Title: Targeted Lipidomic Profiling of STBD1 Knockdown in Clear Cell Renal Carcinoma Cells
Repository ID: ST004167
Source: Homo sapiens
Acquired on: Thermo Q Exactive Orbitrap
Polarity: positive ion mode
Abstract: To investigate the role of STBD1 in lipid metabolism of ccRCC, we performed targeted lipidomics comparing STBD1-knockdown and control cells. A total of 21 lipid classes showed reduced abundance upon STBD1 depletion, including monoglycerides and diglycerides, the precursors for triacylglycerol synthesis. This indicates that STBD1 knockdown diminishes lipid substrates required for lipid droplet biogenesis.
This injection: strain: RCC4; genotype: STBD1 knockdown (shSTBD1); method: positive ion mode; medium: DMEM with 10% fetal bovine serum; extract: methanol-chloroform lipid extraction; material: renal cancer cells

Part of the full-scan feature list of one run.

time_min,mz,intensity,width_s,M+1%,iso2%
0.75,239.2246,4.4e5,6,-,-
0.75,338.3415,4.0e5,6,-,-
0.75,202.1072,1.8e5,5,-,-
0.75,227.0859,1.1e5,8,-,-
0.75,299.2579,6.7e4,5,-,-
0.75,384.3475,6.7e4,5,-,-
0.75,217.1949,5.4e4,8,-,-
0.77,265.1116,6.6e5,7,-,-
0.77,246.2062,6.0e5,5,-,-
0.77,202.1801,5.1e5,5,-,-
0.77,388.2541,4.8e5,6,-,-
0.77,357.0876,4.2e5,5,-,-
0.77,432.2803,4.2e5,5,-,-
0.77,283.1749,2.6e5,9,-,-
0.77,520.3330,2.4e5,8,-,-
0.77,344.2279,2.3e5,6,-,-
0.77,203.1391,2.0e5,6,-,-
0.77,231.1700,1.9e5,6,-,-
0.77,239.1486,1.7e5,7,-,-
0.80,313.0516,6.6e5,6,-,-
0.80,217.1045,6.5e5,6,-,-
0.80,305.1570,3.1e5,8,-,-
0.80,261.1308,2.6e5,5,-,-
0.80,327.2013,2.0e5,7,-,-
0.80,395.4054,1.4e5,9,-,-
0.80,267.1326,1.1e5,7,-,-
0.80,265.1541,7.4e4,8,-,-
0.80,214.1800,6.6e4,6,-,-
0.82,231.1201,5.8e5,4,-,-
0.82,223.1538,2.1e5,6,-,-
0.82,284.1064,1.2e5,6,-,-
0.82,213.1107,7.5e4,7,-,-
0.85,257.1357,3.0e5,4,-,-
0.85,243.1200,2.2e5,4,-,-
0.85,431.2058,2.2e5,4,-,-
0.85,288.2530,1.2e5,6,-,-
0.87,275.1253,5.5e5,6,-,-
1.16,433.1777,2.8e5,6,-,-
1.16,300.2894,2.3e5,6,-,-
1.16,457.2584,2.2e5,7,-,-
1.16,495.2142,1.3e5,6,-,-
1.18,544.3630,1.5e5,6,-,-
1.18,439.2478,8.7e4,6,-,-
1.21,456.3657,2.5e5,9,-,-
1.21,500.2777,1.9e5,11,-,-
1.21,478.4102,1.8e5,6,-,-
1.21,228.2321,8.0e4,6,-,-
1.21,422.3029,7.1e4,22,-,-
1.23,288.2530,5.1e5,11,-,-
1.23,313.2368,6.9e4,11,-,-
1.23,277.2162,4.6e4,19,-,-
1.25,302.3196,5.1e5,8,25,-
1.25,290.2838,3.4e5,8,22,-
1.25,655.3155,2.1e5,14,52,-
1.25,301.3079,1.6e5,8,-,-
1.25,664.4612,9.4e4,9,-,-
1.25,283.1905,7.4e4,14,-,-
1.25,542.3257,6.6e4,11,-,-
1.25,226.1800,4.5e4,12,-,-
1.28,346.3138,3.5e5,9,-,-
1.28,404.3370,3.5e5,11,27,-
1.28,284.2944,2.0e5,11,-,-
1.28,633.5718,1.8e5,6,-,-
1.28,310.2349,1.7e5,6,-,-
1.28,256.2996,1.5e5,8,-,-
1.28,528.2722,1.1e5,9,-,-
1.28,358.3679,1.0e5,9,-,-
1.28,576.4110,9.3e4,8,-,-
1.28,267.1953,8.9e4,32,-,-
1.28,300.1445,7.2e4,17,-,-
1.28,226.2523,5.5e4,8,-,-
1.28,239.1487,5.2e4,23,-,-
1.31,324.2871,5.6e5,9,17,-
1.31,302.2820,2.5e5,8,-,-
1.31,611.5886,2.0e5,6,-,-
1.31,468.3083,1.4e5,9,-,-
1.31,572.4366,1.2e5,6,-,-
1.31,360.3108,9.3e4,11,-,-
1.31,620.4371,9.2e4,9,-,-
1.31,408.2491,8.2e4,9,-,-
1.31,338.0923,7.7e4,33,-,-
1.31,345.3160,7.5e4,12,-,-
1.33,314.3414,5.8e5,9,-,-
1.33,526.2930,3.3e5,8,-,-
1.33,272.2946,1.9e5,8,-,-
1.33,672.4835,1.3e5,8,-,-
1.33,568.3400,1.2e5,9,30,-
1.33,267.1718,1.1e5,6,-,-
1.33,372.3108,1.0e5,9,-,-
1.33,296.2584,9.9e4,5,-,-
1.33,484.3845,9.8e4,8,-,-
1.33,270.2788,9.3e4,11,-,-
1.33,532.3845,9.2e4,6,-,-
1.33,279.1587,5.6e4,6,-,-
1.33,663.4530,4.8e4,14,-,-
1.36,328.3207,2.3e5,13,-,-
1.36,494.3241,1.9e5,11,24,-
1.36,226.9512,9.8e4,36,-,-
1.36,352.3209,8.7e4,11,-,-
1.36,420.3318,3.9e4,8,-,-
1.38,228.2685,6.2e5,8,-,-
1.38,564.2960,2.0e5,10,41,-
1.38,330.3001,8.1e4,6,-,-
1.38,440.3581,7.7e4,6,-,-
1.38,569.2517,7.1e4,10,-,-
1.38,810.5578,7.0e4,10,34,-
1.38,370.3317,5.5e4,19,-,-
1.38,493.3619,5.0e4,8,-,-
1.38,444.3321,3.8e4,8,-,-
1.38,385.2734,2.8e4,5,-,-
1.41,502.2930,3.2e5,10,29,-
1.41,547.2695,1.9e5,13,50,-
1.41,392.3134,1.5e5,18,-,-
1.41,544.3401,1.4e5,11,-,-
1.41,674.5054,1.3e5,10,-,-
1.41,585.2252,1.1e5,11,48,-
1.41,554.2883,1.1e5,10,39,-
1.41,722.5053,1.0e5,11,-,-
1.41,718.5317,9.5e4,10,-,-
1.41,339.2894,9.4e4,16,-,-
1.41,766.5309,8.9e4,10,44,-
1.41,501.4990,7.6e4,8,47,-
1.41,408.2871,6.1e4,13,-,-
1.41,762.5577,6.0e4,10,54,-
1.41,854.5838,5.7e4,10,-,-
1.41,398.3266,5.6e4,10,-,-
1.41,427.0681,5.3e4,6,-,-
1.41,328.3573,5.2e4,8,-,-
1.41,411.0938,5.1e4,6,-,-
1.41,592.3275,4.5e4,10,61,-
1.41,348.2884,4.4e4,14,-,-
1.41,648.3899,4.1e4,10,-,-
1.41,410.3031,3.6e4,10,-,-
1.44,316.3210,2.6e5,11,26,-
1.44,520.3401,1.6e5,11,28,-
1.44,394.3292,1.0e5,13,22,43
1.44,678.4788,1.0e5,11,46,-
1.44,442.3892,9.8e4,10,26,-
1.44,360.3471,6.4e4,10,-,-
1.44,514.3767,4.0e4,29,-,-
1.44,523.4811,3.4e4,10,-,-
1.44,546.2571,2.5e4,6,-,-
1.47,339.2083,4.3e5,8,21,-
1.47,390.3366,2.6e5,8,28,-
1.47,440.3290,1.9e5,8,35,-
1.47,426.3128,1.1e5,8,22,-
1.47,570.3560,8.0e4,11,34,-
1.47,340.2305,4.3e4,7,-,-
1.47,283.1456,3.5e4,8,-,-
1.49,398.3629,4.2e5,11,25,4
1.49,530.2882,1.7e5,10,32,-
1.49,586.4529,1.7e5,10,37,-
1.49,325.3212,1.5e5,10,18,-
1.49,630.4792,1.3e5,11,38,-
1.49,634.4529,1.1e5,11,43,-
1.49,528.3091,9.9e4,10,31,-
1.49,425.2143,5.9e4,10,-,-
1.49,675.5085,5.0e4,8,-,-
1.49,492.3641,4.5e4,24,56,-
1.49,478.2928,3.5e4,11,-,-
1.49,536.3908,2.7e4,10,69,-
1.49,383.0705,2.6e4,7,-,-
1.49,485.3563,2.5e4,8,-,-
1.49,324.2510,2.5e4,7,-,-
1.52,284.2947,6.8e5,6,21,-
1.52,482.3243,1.7e5,12,28,-
1.52,542.4267,1.6e5,12,36,-
1.52,590.4267,1.3e5,12,31,-
1.52,258.2427,6.5e4,10,-,-
1.52,420.3448,6.3e4,11,-,-
1.52,470.3510,4.5e4,16,-,-
1.52,320.2561,4.3e4,14,-,-
1.52,376.3186,3.1e4,10,-,-
1.55,346.2717,3.6e4,18,-,-
1.57,256.2633,5.9e5,10,18,-
1.57,498.4002,1.6e5,11,30,-
1.57,546.4005,1.3e5,11,33,-
1.57,834.6153,8.1e4,16,51,-
1.57,546.3558,8.1e4,13,-,-
1.57,556.3038,6.2e4,8,-,-
1.57,448.3378,4.5e4,29,-,-
1.57,357.2610,4.4e4,11,-,-
1.57,506.4418,4.2e4,10,-,-
1.57,508.3400,3.5e4,13,-,-
1.57,342.3367,3.3e4,11,-,-
1.57,493.2927,3.2e4,13,-,-
1.57,345.3474,2.6e4,8,-,-
1.60,282.2790,5.3e5,13,25,-
1.60,462.4153,3.0e5,10,29,-
1.60,512.4160,1.8e5,15,42,-
1.60,790.5889,1.5e5,13,41,-
1.60,502.3739,1.1e5,10,32,-
1.60,316.2846,1.1e5,18,17,-
1.60,484.3974,8.8e4,10,35,-
1.60,714.4938,6.0e4,13,-,-
1.60,390.2976,5.1e4,11,-,-
1.60,338.2665,3.6e4,15,-,-
1.60,520.4338,3.4e4,10,-,-
1.60,322.2718,3.1e4,10,-,-
1.63,746.5626,2.3e5,11,42,-
